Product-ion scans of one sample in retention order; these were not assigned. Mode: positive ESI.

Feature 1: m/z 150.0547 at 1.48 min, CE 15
m/z & RA \\
108.045 & 999 \\
109.105 & 23 \\
110.060 & 503 \\
110.086 & 25 \\
111.036 & 18 \\
121.025 & 17 \\
122.023 & 273 \\
122.060 & 18 \\
126.055 & 47 \\
133.104 & 47 \\
135.031 & 28 \\
135.054 & 50 \\
136.039 & 278 \\
150.052 & 25 \\

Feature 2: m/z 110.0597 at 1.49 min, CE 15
m/z & RA \\
110.059 & 999 \\

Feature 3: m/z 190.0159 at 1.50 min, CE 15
m/z & RA \\
109.053 & 311 \\
110.059 & 999 \\
114.865 & 311 \\
134.018 & 355 \\
135.029 & 422 \\
135.063 & 377 \\
145.066 & 577 \\
147.037 & 488 \\
147.088 & 355 \\
149.060 & 377 \\
150.037 & 422 \\
169.922 & 733 \\

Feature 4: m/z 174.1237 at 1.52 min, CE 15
m/z & RA \\
109.000 & 120 \\
110.899 & 125 \\
113.964 & 112 \\
114.001 & 312 \\
115.012 & 208 \\
118.066 & 127 \\
118.921 & 152 \\
119.032 & 184 \\
125.070 & 623 \\
137.964 & 256 \\
138.892 & 192 \\
138.954 & 152 \\
143.083 & 240 \\
145.045 & 248 \\
148.128 & 168 \\
153.864 & 192 \\
158.058 & 232 \\
160.043 & 440 \\
162.137 & 152 \\
170.019 & 136 \\
174.124 & 999 \\

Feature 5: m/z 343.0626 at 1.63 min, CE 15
m/z & RA \\
111.063 & 293 \\
113.974 & 524 \\
116.975 & 524 \\
120.041 & 309 \\
127.964 & 386 \\
132.028 & 586 \\
138.094 & 601 \\
140.013 & 324 \\
149.105 & 432 \\
149.995 & 494 \\
152.912 & 355 \\
157.059 & 386 \\
160.994 & 370 \\
168.032 & 276 \\
168.094 & 355 \\
168.928 & 262 \\
175.963 & 432 \\
189.871 & 340 \\
199.025 & 802 \\
206.823 & 571 \\
210.940 & 231 \\
219.077 & 463 \\
221.970 & 231 \\
223.997 & 231 \\
229.155 & 478 \\
230.221 & 355 \\
238.967 & 293 \\
239.011 & 633 \\
239.024 & 293 \\
241.034 & 432 \\
241.787 & 309 \\
251.993 & 323 \\
266.968 & 261 \\
281.144 & 340 \\
312.114 & 571 \\
343.062 & 999 \\

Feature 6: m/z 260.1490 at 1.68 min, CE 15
m/z & RA \\
100.020 & 999 \\
100.046 & 469 \\
101.025 & 306 \\
105.001 & 306 \\
108.066 & 591 \\
114.066 & 714 \\
115.020 & 611 \\
117.972 & 428 \\
122.031 & 387 \\
126.032 & 449 \\
128.971 & 285 \\
132.069 & 387 \\
132.892 & 285 \\
134.047 & 612 \\
141.025 & 469 \\
142.066 & 876 \\
144.103 & 917 \\
154.023 & 673 \\
161.005 & 958 \\
172.111 & 489 \\
183.064 & 408 \\
184.074 & 347 \\
196.097 & 673 \\
200.992 & 978 \\
203.864 & 306 \\
204.969 & 306 \\
212.966 & 612 \\
213.985 & 530 \\
232.095 & 408 \\
250.959 & 408 \\
252.941 & 530 \\
260.149 & 419 \\

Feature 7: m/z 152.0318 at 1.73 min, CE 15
m/z & RA \\
108.044 & 587 \\
109.023 & 69 \\
109.049 & 74 \\
109.894 & 56 \\
110.034 & 152 \\
110.038 & 157 \\
110.060 & 587 \\
122.024 & 49 \\
126.055 & 120 \\
135.028 & 40 \\
135.033 & 130 \\
136.014 & 999 \\
136.040 & 67 \\

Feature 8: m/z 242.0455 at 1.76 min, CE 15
m/z & RA \\
100.112 & 272 \\
101.060 & 277 \\
107.978 & 276 \\
112.076 & 277 \\
122.073 & 264 \\
124.036 & 300 \\
124.073 & 264 \\
125.024 & 264 \\
127.057 & 264 \\
128.061 & 999 \\
136.962 & 347 \\
137.023 & 264 \\
139.027 & 735 \\
143.063 & 500 \\
146.907 & 264 \\
148.965 & 444 \\
150.913 & 374 \\
158.082 & 486 \\
162.106 & 277 \\
163.083 & 513 \\
163.125 & 388 \\
165.080 & 513 \\
168.038 & 333 \\
169.078 & 458 \\
173.959 & 347 \\
179.059 & 374 \\
180.984 & 333 \\
185.048 & 402 \\
185.080 & 347 \\
197.161 & 804 \\
198.127 & 680 \\
199.974 & 527 \\
202.963 & 361 \\
214.084 & 289 \\
214.167 & 277 \\
228.841 & 652 \\

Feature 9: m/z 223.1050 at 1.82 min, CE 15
m/z & RA \\
105.057 & 202 \\
109.050 & 192 \\
110.035 & 321 \\
119.997 & 275 \\
120.084 & 440 \\
120.091 & 266 \\
120.159 & 202 \\
132.045 & 238 \\
135.081 & 330 \\
135.093 & 192 \\
136.040 & 284 \\
136.049 & 312 \\
138.102 & 192 \\
146.061 & 183 \\
149.908 & 403 \\
162.056 & 211 \\
166.193 & 293 \\
167.001 & 302 \\
167.054 & 329 \\
167.075 & 266 \\
167.916 & 220 \\
174.093 & 293 \\
175.097 & 321 \\
177.104 & 220 \\
179.058 & 220 \\
190.072 & 284 \\
193.081 & 376 \\
204.163 & 302 \\
205.100 & 266 \\
206.066 & 238 \\
206.077 & 394 \\
206.091 & 525 \\
206.120 & 238 \\
207.116 & 211 \\
208.094 & 247 \\
223.106 & 999 \\

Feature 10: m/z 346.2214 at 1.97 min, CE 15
m/z & RA \\
106.029 & 581 \\
112.021 & 480 \\
115.042 & 494 \\
123.080 & 974 \\
132.044 & 696 \\
133.046 & 828 \\
133.064 & 596 \\
136.076 & 756 \\
140.109 & 421 \\
148.112 & 814 \\
151.007 & 435 \\
151.088 & 915 \\
155.118 & 915 \\
158.093 & 625 \\
159.069 & 433 \\
170.082 & 538 \\
172.041 & 661 \\
173.018 & 654 \\
173.081 & 886 \\
174.087 & 814 \\
184.080 & 436 \\
184.099 & 508 \\
201.123 & 683 \\
207.999 & 698 \\
209.963 & 436 \\
216.069 & 538 \\
218.066 & 712 \\
219.039 & 567 \\
221.037 & 538 \\
232.082 & 999 \\
234.044 & 523 \\
249.085 & 581 \\
257.126 & 508 \\
266.039 & 604 \\
303.103 & 668 \\
346.222 & 465 \\

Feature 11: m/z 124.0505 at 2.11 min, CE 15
m/z & RA \\
123.045 & 999 \\

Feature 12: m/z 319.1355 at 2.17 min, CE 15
m/z & RA \\
105.068 & 462 \\
110.072 & 766 \\
112.022 & 465 \\
119.053 & 931 \\
120.081 & 999 \\
123.884 & 547 \\
124.116 & 739 \\
129.069 & 588 \\
142.079 & 684 \\
143.063 & 903 \\
143.084 & 575 \\
156.079 & 725 \\
157.071 & 534 \\
159.092 & 712 \\
160.044 & 493 \\
163.956 & 848 \\
168.089 & 493 \\
172.073 & 903 \\
176.080 & 479 \\
186.101 & 541 \\
192.086 & 520 \\
202.060 & 479 \\
202.083 & 479 \\
205.111 & 671 \\
214.054 & 479 \\
217.016 & 479 \\
219.076 & 917 \\
232.133 & 491 \\
236.001 & 452 \\
240.085 & 534 \\
241.100 & 698 \\
245.099 & 753 \\
256.062 & 534 \\
263.109 & 506 \\
302.137 & 643 \\
319.137 & 847 \\

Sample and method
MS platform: Waters SYNAPT G2-S
